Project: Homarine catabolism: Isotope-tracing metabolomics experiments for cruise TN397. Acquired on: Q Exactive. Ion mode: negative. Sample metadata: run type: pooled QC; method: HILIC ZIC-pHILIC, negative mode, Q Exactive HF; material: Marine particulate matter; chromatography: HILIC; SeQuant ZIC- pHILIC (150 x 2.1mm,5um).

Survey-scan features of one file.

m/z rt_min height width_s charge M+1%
109.9410 6.37 5.8e4 120 - -
238.1278 6.39 7.2e4 92 - -
95.0682 6.39 5.8e4 19 - -
117.0547 6.39 5.0e4 8 - -
61.0166 6.42 5.5e5 6 - -
115.0139 6.42 6.7e4 22 - -
116.0343 6.42 4.9e4 25 - -
189.0888 6.42 4.9e4 8 - -
111.0190 6.43 2.6e5 19 - -
131.0435 6.43 5.0e4 25 - -
239.1401 6.45 6.9e4 78 - -
87.0440 6.46 4.1e5 69 - -
251.0788 6.46 6.9e4 28 - -
225.0892 6.48 1.4e5 5 - -
137.0460 6.48 1.2e5 9 - -
139.0615 6.48 9.0e4 4 - -
230.1048 6.48 8.8e4 8 - -
193.0728 6.48 8.2e4 21 - -
94.0036 6.48 7.2e4 7 - -
178.0728 6.48 7.2e4 6 - -
137.0711 6.48 6.1e4 17 - -
122.0544 6.48 5.1e4 6 - -
149.0542 6.48 4.9e4 5 - -
141.0660 6.48 4.8e4 12 - -
217.0843 6.48 4.8e4 14 - -
111.0189 6.49 3.6e5 4 - -
132.0387 6.49 6.0e4 17 - -
227.2018 6.51 5.2e4 11 - -
228.0698 6.52 4.3e4 10 - -
85.0284 6.54 3.1e5 82 - -
115.0058 6.54 5.5e4 10 - -
157.0115 6.54 5.1e4 17 - -
124.0588 6.54 4.9e4 9 - -
243.0624 6.55 2.8e5 20 - -
172.9574 6.55 2.1e5 22 - -
306.0584 6.55 1.3e5 16 - -
82.9599 6.55 5.4e4 35 - -
215.0097 6.55 4.6e4 13 - -
111.0190 6.58 4.1e5 17 - -
237.0893 6.58 6.7e4 19 - -
134.0545 6.58 6.0e4 31 - -
215.0936 6.58 4.7e4 7 - -
61.0012 6.60 4.5e5 15 - -
101.0345 6.60 6.4e4 73 - -
151.0505 6.60 5.6e4 25 - -
93.0196 6.60 5.1e4 20 - -
61.0048 6.62 8.0e4 15 - -
203.0934 6.62 6.9e4 42 - -
176.0573 6.62 6.3e4 12 - -
141.0297 6.62 6.1e4 23 - -
164.0571 6.62 5.0e4 13 - -
125.0459 6.62 4.8e4 14 - -
179.0569 6.63 1.4e5 8 - -
110.0713 6.63 9.0e4 17 - -
215.1049 6.63 7.7e4 7 - -
228.0890 6.63 7.6e4 20 - -
201.0890 6.63 6.7e4 16 - -
99.0554 6.63 6.6e4 14 - -
200.0574 6.63 6.1e4 17 - -
189.0889 6.63 5.9e4 5 - -
192.0888 6.63 5.7e4 7 - -
205.0727 6.63 5.7e4 12 - -
228.0698 6.65 4.7e4 13 - -
214.0816 6.66 1.1e5 9 - -
121.0591 6.66 7.8e4 11 - -
229.0843 6.66 4.3e4 19 - -
108.0323 6.68 6.2e4 15 - -
90.9702 6.68 6.0e4 9 - -
88.9869 6.69 6.7e4 17 - -
61.0368 6.69 6.2e4 11 - -
243.0999 6.69 6.0e4 22 - -
196.0626 6.69 5.9e4 50 - -
92.0248 6.72 5.4e5 5 - -
61.0271 6.74 9.5e4 17 - -
61.0018 6.75 3.0e5 4 - -
139.0612 6.78 4.5e4 7 - -
143.0354 6.80 8.9e4 17 - -
122.9748 6.80 6.6e4 8 - -
369.0616 6.80 5.7e4 8 - -
97.0032 6.81 4.4e4 9 - -
79.9562 6.83 2.9e5 9 - -
106.9798 6.83 2.2e5 8 - -
103.0390 6.83 6.2e4 23 - -
125.9898 6.84 1.2e5 8 - -
272.9724 6.84 8.9e4 5 - -
159.0293 6.86 1.9e5 13 - -
77.9685 6.86 6.0e4 59 - -
84.0192 6.87 2.3e5 11 - -
94.0400 6.87 1.6e5 5 - -
80.0242 6.87 1.6e5 5 - -
179.0569 6.87 1.6e5 5 - -
146.0352 6.87 1.4e5 11 - -
151.0618 6.87 1.4e5 10 - -
184.0624 6.87 1.4e5 13 - -
178.0617 6.87 1.3e5 15 - -
61.0360 6.87 1.3e5 7 - -
123.0190 6.87 1.2e5 9 - -
166.0617 6.87 1.2e5 7 - -
137.0458 6.87 1.1e5 4 - -
110.0713 6.87 1.1e5 5 - -
126.0663 6.87 9.8e4 9 - -
217.0844 6.87 8.8e4 6 - -
149.0825 6.87 6.5e4 16 - -
201.0891 6.87 6.5e4 15 - -
147.0303 6.87 6.4e4 25 - -
176.0573 6.87 5.4e4 4 - -
108.0193 6.89 4.5e5 5 - -
159.0669 6.89 4.4e5 15 - -
65.9974 6.89 4.0e5 13 - -
97.0397 6.89 4.0e5 18 - -
175.0620 6.89 3.7e5 9 - -
135.0667 6.89 3.6e5 8 - -
146.0716 6.89 3.4e5 7 - -
134.0715 6.89 3.2e5 6 - -
116.0244 6.89 2.6e5 15 - -
160.0621 6.89 2.3e5 6 - -
104.0244 6.89 2.2e5 5 - -
202.0732 6.89 2.2e5 4 - -
200.0939 6.89 1.9e5 5 - -
127.0503 6.89 1.9e5 4 - -
110.0431 6.89 1.7e5 8 - -
225.0892 6.89 1.7e5 4 - -
112.0397 6.89 1.6e5 5 - -
198.0782 6.89 1.5e5 20 - -
84.0273 6.89 1.5e5 7 - -
140.0457 6.89 1.5e5 8 - -
158.0465 6.89 1.4e5 10 - -
201.0778 6.89 1.3e5 10 - -
154.0614 6.89 1.2e5 5 - -
119.0478 6.89 1.2e5 4 - -
117.0197 6.89 1.1e5 7 - -
110.0237 6.89 1.1e5 11 - -
199.0735 6.89 1.1e5 8 - -
94.0036 6.89 1.0e5 6 - -
176.0824 6.89 1.0e5 11 - -
213.0890 6.89 8.7e4 16 - -
264.9686 6.89 8.3e4 3 - -
149.0542 6.89 8.1e4 11 - -
155.0355 6.89 8.1e4 5 - -
228.0892 6.89 8.0e4 17 - -
152.0822 6.89 8.0e4 9 - -
200.0575 6.89 7.3e4 6 - -
151.0506 6.89 6.6e4 5 - -
96.0444 6.89 6.0e4 8 - -
178.0728 6.89 5.7e4 7 - -
116.0343 6.89 5.5e4 5 - -
191.0570 6.89 4.7e4 9 - -
336.0798 6.90 8.7e4 10 - -
243.1001 6.90 6.4e4 14 - -
238.1276 6.92 5.4e4 20 - -
137.0457 6.93 7.9e4 11 - -
146.0463 6.95 7.4e4 16 - -
302.0008 6.95 5.4e4 12 - -
339.1231 6.95 5.1e4 6 - -
129.0548 6.97 5.8e4 12 - -
171.1384 6.98 5.9e4 49 - -
140.9852 7.00 5.5e4 47 - -
84.0444 7.01 6.1e4 23 - -
293.1767 7.01 5.2e4 11 - -
76.9869 7.03 3.7e5 6 - -
73.0158 7.03 9.7e4 40 - -
131.0898 7.03 5.4e4 13 - -
109.9410 7.03 5.0e4 20 - -
164.0652 7.03 4.6e4 6 - -
135.0303 7.04 4.7e5 17 - -
61.0368 7.04 9.1e4 7 - -
148.0430 7.04 9.0e4 24 - -
211.0736 7.04 5.1e4 6 - -
158.0545 7.04 4.4e4 9 - -
191.0569 7.06 5.6e4 10 - -
114.9352 7.07 7.3e4 31 - -
93.0196 7.07 6.0e4 7 - -
121.0591 7.07 6.0e4 12 - -
230.1049 7.07 5.6e4 11 - -
99.0553 7.10 4.6e4 26 - -
139.0158 7.12 3.3e5 20 - -
61.9981 7.12 1.2e5 35 - -
109.0050 7.12 7.3e4 18 - -
143.0354 7.13 8.1e4 16 - -
116.0343 7.13 6.3e4 12 - -
228.0888 7.13 4.7e4 9 - -
115.0054 7.13 4.6e4 17 - -
169.0514 7.15 5.6e4 24 - -
155.0012 7.15 5.6e4 9 - -
85.0032 7.15 5.0e4 34 - -
78.9657 7.15 4.4e4 19 - -
97.0032 7.15 4.4e4 16 - -
215.0095 7.21 4.3e4 23 - -
298.9571 7.23 1.1e5 38 - -
61.0025 7.24 1.8e5 7 - -
213.0891 7.24 7.4e4 5 - -
80.0243 7.26 6.7e4 18 - -
119.0342 7.26 5.6e4 7 - -
119.0605 7.27 1.2e5 18 - -
134.0588 7.27 5.1e4 12 - -
176.0573 7.27 5.0e4 12 - -
242.1044 7.27 5.0e4 9 - -
108.0444 7.27 4.9e4 9 - -
158.0716 7.29 6.7e4 18 - -
293.1767 7.29 5.1e4 17 - -
